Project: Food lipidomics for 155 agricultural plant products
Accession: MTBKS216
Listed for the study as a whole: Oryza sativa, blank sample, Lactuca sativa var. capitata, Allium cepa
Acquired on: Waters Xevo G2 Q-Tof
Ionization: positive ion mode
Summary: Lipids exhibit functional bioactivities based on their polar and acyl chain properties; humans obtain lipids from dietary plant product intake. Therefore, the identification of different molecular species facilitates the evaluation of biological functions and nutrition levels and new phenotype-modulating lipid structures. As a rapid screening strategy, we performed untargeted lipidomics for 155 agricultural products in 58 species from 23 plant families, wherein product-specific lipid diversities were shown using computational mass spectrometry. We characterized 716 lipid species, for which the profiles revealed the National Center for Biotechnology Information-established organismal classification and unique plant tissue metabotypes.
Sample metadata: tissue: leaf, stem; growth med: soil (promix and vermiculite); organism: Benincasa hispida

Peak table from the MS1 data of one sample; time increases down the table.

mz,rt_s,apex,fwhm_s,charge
1022.075,112,5.7e2,1,-
149.025,112,3.5e2,5,-
690.502,112,3.3e2,2,-
199.171,112,5.2e2,3,-
634.425,112,4.4e2,1,-
278.251,113,5.3e2,3,-
169.128,113,4.2e2,6,-
188.959,113,8.8e2,2,-
547.384,113,5.9e2,3,-
139.046,113,3.4e2,3,-
585.431,113,8.5e2,5,-
612.215,113,7.7e2,4,-
128.108,113,4.5e2,8,-
217.107,113,3.3e2,1,-
616.418,114,8.3e2,3,-
505.321,114,5.0e2,1,-
213.186,114,3.1e2,12,-
344.308,114,8.6e2,3,-
355.282,114,5.5e2,2,-
356.317,114,4.1e2,2,-
758.442,114,3.6e2,2,-
155.108,114,3.4e2,2,-
740.457,114,8.9e2,4,1
601.422,114,1.7e3,17,-
1026.569,114,6.8e2,3,2
1026.791,114,5.2e2,2,-
615.253,114,4.2e2,3,-
170.135,114,4.1e2,3,-
1026.831,114,3.9e2,2,-
181.053,114,3.2e2,2,-
633.408,115,7.4e2,3,-
330.300,115,1.3e3,2,-
151.097,115,3.4e2,1,-
497.345,115,1.4e3,2,-
586.432,115,5.6e2,1,-
616.427,115,4.4e2,2,-
523.359,116,6.0e2,2,-
498.340,116,3.9e2,2,-
344.321,116,1.5e3,2,-
1026.579,116,3.6e2,4,-
149.025,116,4.6e2,5,-
301.216,116,4.3e2,3,-
190.961,116,8.7e2,3,-
199.172,116,7.6e2,2,-
319.290,116,3.7e2,1,-
188.958,117,7.9e2,14,-
261.224,117,1.6e3,2,1
583.405,117,4.4e2,3,-
454.293,118,1.5e3,3,-
335.255,118,1.0e3,6,-
616.414,118,7.0e2,2,-
523.341,118,4.5e2,3,-
309.223,118,3.9e2,2,-
632.392,118,3.3e2,2,-
585.415,118,8.5e2,2,-
169.131,118,4.8e2,2,-
319.282,118,1.3e3,2,-
603.428,118,5.7e2,8,-
615.398,118,3.6e2,4,-
199.168,119,4.7e2,4,-
376.263,119,4.0e2,1,-
1037.330,119,5.8e2,4,1
1037.575,119,5.3e2,4,2
1037.061,119,3.3e2,2,-
384.309,120,1.1e3,5,-
391.226,120,4.2e2,4,-
243.211,121,1.8e3,4,-
1083.214,121,1.2e3,5,3
461.159,121,6.5e2,4,-
181.123,121,4.5e2,7,-
195.137,121,4.0e2,4,-
384.302,121,3.9e2,4,-
183.149,121,3.4e2,7,-
1082.870,121,1.5e3,3,3
461.166,121,3.3e2,5,-
459.162,121,3.2e2,4,-
522.344,122,1.1e3,4,-
347.331,122,5.2e2,2,-
1088.552,122,5.2e2,4,-
227.206,122,5.0e2,3,-
1088.879,122,4.7e2,5,-
207.160,122,3.9e2,3,-
346.329,123,1.3e3,4,-
616.423,123,6.0e2,5,-
171.145,123,5.5e2,6,-
355.276,123,5.1e2,5,-
599.411,123,4.4e2,5,-
128.111,123,3.6e2,3,-
1024.070,123,4.9e2,2,-
1364.090,123,4.7e2,5,-
522.363,123,8.8e2,6,-
617.415,123,8.4e2,3,-
1362.770,123,4.0e2,5,3
309.228,123,3.9e2,3,-
255.232,123,3.7e2,4,-
252.179,123,3.1e2,4,-
600.415,123,1.0e3,10,-
1377.769,123,4.4e2,2,-
599.395,124,7.9e2,2,-
691.391,124,6.7e2,3,-
253.179,124,4.9e2,1,-
129.103,124,3.6e2,6,-
1363.446,124,6.2e2,2,-
674.435,124,5.5e2,6,-
169.133,124,5.2e2,5,-
301.218,124,3.9e2,3,-
599.426,124,4.1e2,3,-
300.290,124,3.1e2,3,-
584.419,124,6.0e2,4,-
242.245,124,4.6e2,6,-
251.193,124,4.2e2,1,-
583.391,124,3.9e2,1,-
600.411,125,1.1e3,3,-
686.445,125,1.1e3,3,1
171.148,125,8.7e2,2,-
1025.815,125,3.8e2,3,-
170.130,125,8.0e2,29,-
700.450,125,4.4e2,2,-
798.488,125,9.8e2,5,-
585.433,125,7.7e2,8,-
674.423,125,4.0e2,3,-
188.961,126,8.1e2,8,-
171.152,126,6.4e2,14,-
128.108,126,4.8e2,15,-
632.435,126,3.6e2,4,-
1054.833,126,1.0e3,1,-
798.507,126,8.4e2,6,-
612.206,126,6.5e2,3,-
199.169,126,6.3e2,4,-
1055.072,126,9.8e2,3,-
1054.588,126,9.4e2,3,-
149.932,126,9.1e2,6,-
671.269,126,8.2e2,5,1
612.220,126,4.2e2,5,-
242.249,127,1.3e3,4,-
1108.629,127,4.7e2,5,-
1108.959,127,4.3e2,4,-
688.473,127,4.2e2,5,-
820.508,127,3.2e2,6,-
1034.077,128,1.5e3,4,-
1033.086,128,1.4e3,5,-
1034.819,128,1.1e3,4,-
170.126,128,5.5e2,7,-
1109.300,128,3.7e2,5,-
190.963,129,5.6e2,9,-
861.475,129,4.7e2,9,-
856.535,130,1.7e3,7,1
1032.817,130,3.8e2,8,-
788.517,130,3.5e2,6,-
840.556,131,9.3e2,5,-
829.506,131,6.2e2,5,-
625.444,131,5.8e2,4,-
845.503,131,4.9e2,8,-
183.150,131,3.4e2,6,-
603.410,131,3.3e2,7,-
184.075,132,5.7e2,4,-
512.341,132,4.8e2,4,-
280.261,132,4.8e2,4,-
393.264,132,4.6e2,4,-
700.467,132,3.9e2,4,-
151.098,132,3.2e2,5,-
624.439,132,8.7e2,4,-
628.249,132,6.0e2,3,-
393.284,132,5.0e2,3,-
838.543,132,3.8e2,9,-
190.959,133,7.4e2,15,-
841.553,133,3.9e2,2,-
603.423,133,4.8e2,11,-
352.317,133,3.4e2,2,-
391.285,133,3.4e2,5,-
633.419,134,6.1e2,8,-
690.505,134,5.1e2,10,-
660.468,134,6.4e2,4,-
840.539,134,3.4e2,4,-
155.105,135,3.4e2,3,-
599.398,135,1.5e3,6,-
1158.342,135,6.0e2,2,3
114.095,135,4.9e2,5,-
1029.308,135,4.2e2,2,-
153.130,137,4.1e2,4,-
393.234,137,3.1e2,3,-
258.119,137,5.4e2,4,-
213.183,137,4.1e2,4,-
616.418,138,8.3e2,4,-
188.960,138,7.7e2,12,-
129.105,138,5.3e2,4,-
302.233,138,4.0e2,4,-
114.091,138,3.8e2,4,-
185.118,139,6.6e2,7,-
586.432,139,4.8e2,16,-
800.502,140,1.8e3,6,-
647.446,141,6.1e2,5,-
529.382,141,5.4e2,2,-
149.025,141,4.2e2,15,-
646.458,141,1.4e3,3,-
727.485,141,8.9e2,3,-
190.958,141,7.9e2,21,-
287.233,141,3.4e2,4,-
139.122,141,3.1e2,9,-
660.472,141,6.3e2,10,-
